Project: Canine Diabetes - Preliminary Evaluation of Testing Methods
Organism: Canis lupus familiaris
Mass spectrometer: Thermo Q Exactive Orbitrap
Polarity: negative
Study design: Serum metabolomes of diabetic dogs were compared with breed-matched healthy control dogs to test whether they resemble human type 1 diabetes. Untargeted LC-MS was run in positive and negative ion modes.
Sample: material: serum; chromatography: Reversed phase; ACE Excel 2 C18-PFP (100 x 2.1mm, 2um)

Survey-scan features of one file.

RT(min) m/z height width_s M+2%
1.22 210.0881 2.3e5 1 -
1.22 368.1195 2.1e5 1 -
1.22 306.9615 2.1e5 5 -
1.22 188.0928 1.9e5 2 -
1.22 217.0828 1.8e5 1 -
1.22 243.0598 1.2e5 1 -
1.22 144.0301 1.2e5 3 -
1.22 115.0036 1.1e5 2 -
1.22 185.0929 9.3e4 1 -
1.22 375.0218 9.1e4 5 -
1.22 92.0250 9.1e4 15 -
1.22 210.0439 7.7e4 2 -
1.22 148.0073 6.6e4 1 -
1.22 191.0196 9.5e4 3 -
1.22 92.9743 8.5e4 64 -
1.22 254.0339 7.4e4 1 -
1.23 92.0066 2.5e5 29 -
1.23 100.9878 1.9e5 13 -
1.23 98.0244 1.4e5 70 -
1.23 234.1345 1.3e5 1 -
1.23 173.0091 1.3e5 2 -
1.23 92.9276 7.9e4 3 -
1.23 313.0514 7.2e4 2 -
1.23 178.9203 9.3e4 6 -
1.23 148.0252 7.7e4 9 -
1.23 112.9989 2.6e5 532 -
1.23 324.0933 2.1e5 2 -
1.23 145.0143 1.4e5 3 -
1.24 130.0145 1.5e5 18 -
1.24 89.0468 1.4e5 1 -
1.24 218.9821 4.6e5 7 -
1.24 376.1110 7.2e4 2 -
1.24 196.9570 6.0e4 2 -
1.25 178.0542 5.2e5 2 -
1.25 286.1156 8.0e4 2 -
1.25 169.0617 7.3e4 3 -
1.25 165.0226 1.9e5 3 -
1.25 158.8467 6.5e4 12 -
1.25 247.0568 2.0e5 3 -
1.27 299.0493 9.0e4 2 -
1.27 133.0506 2.9e5 2 -
1.27 277.0674 2.2e5 2 -
1.28 89.0098 1.8e5 4 -
1.28 92.9277 9.4e4 19 -
1.29 192.0335 2.9e5 3 -
1.29 197.8079 2.6e5 7 -
1.29 195.8109 2.0e5 7 -
1.29 199.8049 1.2e5 6 -
1.29 92.0066 2.1e5 4 -
1.29 217.1192 1.0e5 3 -
1.31 178.0543 4.7e5 3 -
1.31 102.9566 2.2e5 31 -
1.32 146.0459 2.7e5 4 -
1.32 221.0302 1.5e5 3 -
1.32 255.8220 1.1e5 7 -
1.32 257.8190 8.9e4 7 -
1.32 351.0567 2.4e5 4 -
1.32 180.8997 6.8e4 9 -
1.32 148.9438 7.4e4 25 -
1.33 89.0113 1.5e5 1 -
1.34 100.9878 1.1e5 2 -
1.34 245.0777 2.6e5 3 -
1.35 291.0833 3.9e5 3 -
1.35 111.0199 3.6e5 3 -
1.35 144.0302 2.5e5 4 -
1.35 92.0066 1.9e5 1 -
1.35 335.0733 1.5e5 3 -
1.35 144.9229 6.8e4 32 -
1.36 240.9277 1.0e5 30 -
1.37 100.9879 1.2e5 2 -
1.37 208.9169 6.1e4 31 -
1.37 281.0544 1.4e5 4 -
1.37 178.8840 1.0e5 36 -
1.37 164.0387 1.3e5 8 -
1.38 275.0519 7.0e4 4 -
1.38 216.0309 2.8e5 3 -
1.38 278.0013 1.2e5 3 -
1.39 97.0038 6.2e4 8 -
1.40 132.9950 1.1e5 46 -
1.40 89.0095 2.1e5 5 -
1.40 355.0394 9.6e4 3 -
1.41 341.0283 1.2e5 3 -
1.41 153.0304 1.1e5 3 -
1.41 133.0506 2.7e5 8 -
1.41 311.0495 1.6e5 4 -
1.41 174.0406 2.5e5 4 -
1.41 88.9653 2.2e5 6 -
1.41 100.9878 1.4e5 4 -
1.41 373.0196 5.9e4 3 -
1.42 134.0473 1.2e5 3 -
1.43 92.0066 1.9e5 4 -
1.43 117.0557 7.8e4 27 -
1.43 223.0756 8.0e4 3 -
1.44 100.9879 1.3e5 3 -
1.44 93.0076 9.4e4 14 -
1.45 146.9385 2.1e5 32 -
1.45 257.8190 1.1e5 6 -
1.45 150.0421 8.8e4 3 -
1.45 204.0875 7.8e4 4 -
1.45 89.0750 7.9e4 3 -
1.46 255.8220 1.0e5 6 -
1.46 175.9592 6.2e4 31 -
1.47 88.8991 7.8e4 3 -
1.47 197.8078 1.9e5 4 -
1.47 199.8049 9.8e4 4 -
1.48 195.8109 1.7e5 4 -
1.48 158.9785 6.6e4 31 -
1.49 84.9903 1.6e5 62 -
1.49 190.9284 2.8e5 49 -
1.50 104.9536 9.1e4 31 -
1.50 210.0440 1.1e5 7 -
1.50 88.8990 7.3e4 2 -
1.50 89.0767 6.3e4 2 -
1.51 298.9167 2.1e5 23 -
1.51 89.0749 7.4e4 2 -
1.51 135.0122 6.8e4 3 -
1.51 88.9005 6.5e4 3 -
1.53 166.9243 8.5e4 30 -
1.54 134.8654 1.3e5 12 -
1.54 408.0892 2.3e5 4 -
1.54 392.0669 8.4e4 4 -
1.54 386.0816 4.7e5 3 -
1.54 346.0889 4.4e5 3 -
1.54 591.1901 3.3e5 3 10
1.54 334.0891 2.0e5 3 -
1.54 242.9433 1.9e5 21 -
1.54 316.0788 1.5e5 3 -
1.54 545.1844 7.8e4 2 -
1.54 373.0998 6.6e4 3 -
1.55 164.9272 2.3e5 31 -
1.55 430.0713 2.2e5 4 -
1.55 92.0066 2.2e5 16 -
1.55 180.9733 1.9e5 48 -
1.55 406.1468 1.1e5 3 -
1.55 256.0937 7.6e4 3 -
1.55 391.0625 4.6e5 3 -
1.55 301.0677 3.7e5 3 -
1.55 300.0835 2.6e5 3 -
1.55 390.0788 2.4e5 4 -
1.55 340.0758 2.0e5 3 -
1.55 100.9878 1.6e5 7 -
1.55 416.0617 1.5e5 3 -
1.55 347.0729 1.3e5 3 -
1.55 335.0836 1.1e5 3 -
1.55 191.0197 9.4e4 5 -
1.55 376.0526 7.8e4 3 -
1.55 178.9774 7.7e4 31 -
1.55 581.1615 9.6e4 3 -
1.55 360.0682 6.6e4 3 -
1.56 202.0722 8.2e4 3 -
1.56 238.0488 6.9e4 3 -
1.56 132.8679 1.3e5 12 -
1.56 248.0772 6.1e4 3 -
1.56 121.0406 6.3e4 3 -
1.56 265.0927 6.1e4 3 -
1.57 242.0782 3.1e5 3 -
1.57 152.9784 1.1e5 32 -
1.57 288.0836 3.3e5 3 -
1.57 139.0513 1.7e5 3 -
1.57 123.0564 1.6e5 3 -
1.57 167.0461 1.2e5 3 -
1.57 201.0382 6.5e4 3 -
1.58 402.1150 6.3e4 3 -
1.58 278.0544 6.2e4 3 -
1.58 89.0750 6.8e4 2 -
1.59 88.8992 6.8e4 1 -
1.60 160.8420 4.9e5 11 -
1.60 162.8390 4.6e5 11 -
1.60 164.8360 1.6e5 7 -
1.61 197.0067 2.0e5 4 -
1.61 85.0290 9.4e4 3 -
1.62 89.0098 2.2e5 13 -
1.62 240.9965 1.0e5 4 -
1.62 258.9772 7.1e4 4 -
1.62 186.9776 6.4e4 4 -
1.63 88.9652 2.3e5 6 -
1.64 198.9363 1.4e5 49 -
1.65 89.0105 2.0e5 3 -
1.66 116.0352 3.2e5 4 -
1.67 88.9654 2.4e5 7 -
1.68 115.0036 7.6e4 14 -
1.69 255.8220 9.9e4 10 -
1.69 199.8050 9.6e4 9 -
1.69 257.8190 1.0e5 10 -
1.69 196.9208 8.5e4 48 -
1.70 100.9879 1.3e5 2 -
1.72 89.0751 9.6e4 5 -
1.72 88.8991 7.6e4 4 -
1.73 100.9879 1.3e5 2 -
1.73 139.0071 1.1e5 12 -
1.74 195.8109 1.7e5 8 -
1.74 197.8079 2.1e5 9 -
1.75 314.8972 1.9e5 29 -
1.76 100.9878 1.3e5 3 -
1.77 83.0246 5.3e5 4 -
1.77 256.0938 1.3e5 4 -
1.77 240.0124 4.7e5 4 -
1.77 247.9842 2.6e5 5 -
1.77 206.0490 1.2e5 4 -
1.77 345.9725 9.0e4 4 -
